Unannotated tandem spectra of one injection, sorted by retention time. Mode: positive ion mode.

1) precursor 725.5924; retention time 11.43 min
VS [over 50%]	725.592
W [up to 5%]	95.087; 97.065; 123.042; 123.080; 137.056; 137.094; 163.073; 165.092; 169.087; 179.105; 181.086; 195.098; 197.078; 209.077; 237.109; 255.124; 283.263; 284.269; 309.279; 323.145; 329.157; 337.162; 351.180; 369.191; 381.189; 495.268; 496.274; 551.333; 552.337; 607.391; 608.396; 663.452; 664.462; 685.438; 723.590

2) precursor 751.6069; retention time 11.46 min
VS [over 50%]	751.607
M [5 to 20%]	123.080; 283.263; 284.268
W [up to 5%]	97.064; 99.042; 109.100; 111.079; 115.074; 123.043; 124.084; 137.055; 137.095; 147.115; 155.072; 165.089; 179.108; 183.062; 195.101; 197.077; 223.099; 235.131; 237.113; 255.122; 256.128; 267.119; 271.116; 309.281; 329.160; 369.186; 385.185; 387.202; 403.190; 409.224; 425.215; 479.242

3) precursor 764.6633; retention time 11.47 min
VS [over 50%]	283.264
S [20 to 50%]	284.267
M [5 to 20%]	123.080; 255.122; 764.673

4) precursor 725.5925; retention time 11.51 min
VS [over 50%]	725.592
W [up to 5%]	97.065; 121.101; 123.043; 123.080; 137.058; 169.085; 179.108; 181.084; 183.064; 209.078; 237.114; 283.262; 284.264; 309.281; 369.195; 495.271; 496.272; 551.328; 552.339; 607.393; 608.398; 663.456; 664.455; 685.440; 723.588

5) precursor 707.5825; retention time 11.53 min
VS [over 50%]	707.580
M [5 to 20%]	97.066; 181.084; 283.266; 284.268
W [up to 5%]	95.084; 99.044; 109.101; 111.080; 115.077; 121.101; 123.041; 123.080; 123.118; 124.087; 131.072; 137.057; 137.097; 139.074; 169.087; 195.099; 197.078; 209.079; 211.093; 223.095; 235.130; 237.108; 251.126; 255.120; 265.109; 283.117; 285.270; 309.134; 329.159; 335.179; 409.218

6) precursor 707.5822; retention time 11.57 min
VS [over 50%]	707.581
W [up to 5%]	97.065; 99.046; 101.062; 111.080; 113.058; 121.102; 123.042; 123.080; 123.117; 124.087; 137.059; 139.074; 177.089; 177.126; 181.083; 193.083; 209.079; 211.094; 237.110; 255.123; 283.263; 284.270; 309.288; 323.147; 329.156; 337.167; 341.158; 365.206; 367.170; 369.190; 387.198; 403.192; 407.206; 415.202; 705.368

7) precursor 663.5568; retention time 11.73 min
VS [over 50%]	663.557
W [up to 5%]	97.067; 101.061; 111.079; 113.061; 115.073; 123.042; 123.082; 123.118; 124.087; 125.060; 137.056; 137.095; 139.076; 153.093; 155.107; 169.087; 179.107; 193.083; 197.082; 209.078; 211.095; 237.111; 255.120; 295.152; 323.147; 327.141; 329.157; 381.190; 439.207; 495.269; 496.274; 551.335; 552.330; 607.393; 661.345

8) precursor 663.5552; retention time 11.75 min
VS [over 50%]	663.555
W [up to 5%]	97.064; 99.081; 101.059; 107.086; 109.100; 115.074; 121.100; 123.041; 123.080; 123.117; 124.084; 125.092; 137.057; 139.076; 155.107; 179.106; 179.143; 181.085; 183.064; 193.086; 193.124; 195.099; 197.078; 209.077; 211.094; 255.122; 267.123; 329.156; 337.172; 341.156; 345.161; 357.153; 439.203; 495.268; 551.333

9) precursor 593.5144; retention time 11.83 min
VS [over 50%]	593.513
M [5 to 20%]	97.064; 123.080; 124.086; 137.058; 181.083; 193.085; 295.156
W [up to 5%]	109.101; 111.081; 121.100; 123.044; 123.119; 137.095; 139.075; 153.089; 165.053; 177.087; 179.106; 195.101; 197.078; 209.080; 211.093; 237.114; 239.126; 255.122; 267.127; 279.118; 293.139; 307.150; 309.163; 311.149; 339.142; 341.159; 591.315; 591.404

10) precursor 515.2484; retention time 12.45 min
VS [over 50%]	123.042; 181.085; 209.081
S [20 to 50%]	137.058; 179.067; 179.104; 193.084; 195.100; 197.079; 223.096; 235.132; 237.110; 251.129; 255.118; 267.121; 269.138; 271.118; 283.115; 311.147; 325.162
M [5 to 20%]	121.062; 124.085; 165.052; 177.092; 183.063; 237.143; 253.102; 253.143; 265.107; 295.153; 323.146; 323.183; 327.179; 329.159; 383.202; 513.264

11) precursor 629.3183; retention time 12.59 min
VS [over 50%]	123.042; 181.083; 329.159
S [20 to 50%]	137.058; 193.082; 195.099; 197.079; 209.080; 223.095; 237.111; 253.106; 255.122; 267.123; 295.152; 309.169; 311.147; 323.149; 325.161; 327.143; 341.158
M [5 to 20%]	121.062; 163.073; 183.062; 211.095; 221.113; 239.127; 251.128; 269.138; 283.114; 337.163; 369.190; 385.186; 387.201; 627.288; 627.327; 629.316

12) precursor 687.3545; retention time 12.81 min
VS [over 50%]	123.042; 181.084; 209.078; 329.159
S [20 to 50%]	137.056; 179.105; 193.084; 195.101; 197.078; 223.094; 237.108; 253.106; 255.122; 293.137; 295.151; 311.148; 323.148; 337.162; 339.144; 341.157; 367.176; 369.188; 381.195; 385.184; 387.200; 685.346; 685.382; 685.437
M [5 to 20%]	138.065; 165.052; 183.064; 267.118; 281.135; 309.170; 313.163; 383.205

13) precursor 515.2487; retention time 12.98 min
VS [over 50%]	123.041; 181.084; 195.099; 197.077; 209.080; 237.110
S [20 to 50%]	121.063; 137.057; 179.069; 193.085; 211.095; 223.095; 251.128; 253.107; 253.144; 255.120; 267.121; 269.137; 271.116; 283.114; 295.152; 309.133; 309.169; 311.147; 325.163; 513.268
M [5 to 20%]	138.063; 139.073; 165.088; 179.105; 183.064; 221.116; 239.088; 239.121; 297.132; 515.251

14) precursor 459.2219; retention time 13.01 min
VS [over 50%]	123.041; 137.057; 255.122
S [20 to 50%]	125.018; 165.052; 181.084; 183.064; 195.097; 197.079; 209.076; 269.137; 329.157; 457.346
M [5 to 20%]	121.063; 123.080; 138.064; 169.084; 179.068; 179.108; 198.084; 211.092; 221.115; 223.094; 237.111; 239.088; 251.125; 253.107; 253.137; 256.125; 283.114; 311.146; 325.162; 403.282; 457.250; 457.284; 459.222

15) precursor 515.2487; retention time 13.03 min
VS [over 50%]	123.041; 137.056; 181.083; 195.100; 237.110; 255.121
S [20 to 50%]	139.072; 179.068; 183.063; 193.085; 197.077; 209.078; 211.095; 223.094; 235.129; 239.091; 251.124; 267.121; 295.151; 297.128; 309.169; 311.146; 325.160; 513.271
M [5 to 20%]	121.063; 123.079; 153.052; 163.074; 179.106; 239.124; 256.265; 265.104; 269.137; 279.157; 281.135; 283.115

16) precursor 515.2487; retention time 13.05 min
VS [over 50%]	123.042
S [20 to 50%]	137.057; 165.053; 179.067; 181.083; 183.062; 195.099; 197.080; 209.080; 223.096; 237.111; 251.125; 255.121; 267.120; 295.151; 513.276
M [5 to 20%]	121.063; 123.080; 124.044; 153.051; 164.079; 177.090; 179.105; 191.068; 193.083; 211.096; 221.117; 235.129; 253.107; 253.140; 269.135; 307.154; 309.172; 323.147; 325.162; 329.159

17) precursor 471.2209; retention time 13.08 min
VS [over 50%]	123.041; 197.078; 209.079
S [20 to 50%]	137.056; 181.084; 211.095; 223.095; 237.110; 255.120; 267.122; 281.134; 283.112; 341.160; 469.237
M [5 to 20%]	97.065; 139.074; 153.051; 167.067; 179.067; 183.062; 193.085; 195.098; 207.096; 208.104; 221.116; 235.133; 238.115; 239.095; 251.087; 251.127; 253.142; 265.110; 269.137; 323.143; 325.165; 471.227

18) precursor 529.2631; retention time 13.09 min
VS [over 50%]	123.042; 181.084; 197.077; 209.080; 223.096
S [20 to 50%]	121.063; 137.056; 139.073; 179.069; 183.063; 195.100; 211.095; 235.130; 239.091; 255.122; 267.123; 269.135; 271.116; 281.100; 311.147; 325.166; 527.255; 527.285; 529.265
M [5 to 20%]	151.073; 177.090; 207.098; 221.118; 237.148; 251.090; 251.125; 253.105; 253.143; 281.135; 297.132; 329.157

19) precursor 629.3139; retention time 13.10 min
VS [over 50%]	123.042; 181.084; 197.079; 255.122; 329.159
S [20 to 50%]	137.058; 179.104; 183.064; 193.083; 195.101; 209.078; 211.096; 223.095; 235.132; 237.110; 251.124; 253.105; 253.140; 267.121; 269.135; 271.117; 295.152; 297.132; 309.166; 311.147; 313.163; 323.147; 325.159; 341.156; 369.181; 385.185; 627.333; 629.319
M [5 to 20%]	165.087; 221.116; 327.142

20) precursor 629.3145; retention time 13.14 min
VS [over 50%]	123.041; 137.057; 181.082; 195.099; 197.079; 209.078; 237.111; 255.121; 323.148; 329.158
S [20 to 50%]	165.052; 179.103; 183.063; 193.082; 223.094; 235.130; 251.125; 253.103; 253.140; 267.121; 269.136; 295.152; 309.167; 311.146; 313.162; 325.165; 339.142; 341.158; 343.175; 355.172; 367.171; 369.188; 383.205; 626.343; 627.327; 629.320

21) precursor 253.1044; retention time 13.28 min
VS [over 50%]	115.963; 117.959; 172.990
S [20 to 50%]	123.078; 133.970; 191.000; 212.237
M [5 to 20%]	74.934; 81.068; 83.083; 113.962; 116.974; 119.954; 121.103; 131.858; 132.959; 137.095; 139.076; 146.972; 154.981; 155.973; 158.974; 168.996; 170.996; 173.993; 174.992; 182.984; 186.971; 187.007; 188.968; 193.000; 193.084; 208.882; 219.878; 225.894; 251.122

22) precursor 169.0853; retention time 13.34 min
VS [over 50%]	84.960
M [5 to 20%]	79.053; 88.907; 90.903; 102.970; 109.063; 123.080

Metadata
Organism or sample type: Homo sapiens
Mass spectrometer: maXis
Sample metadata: method: C18 RP-UHPLC, positive ESI, Bruker maXis Impact HD; extract: 90% ethanol, resuspended in 50% methanol; material: feces (swab extract)
Dataset: feeding study
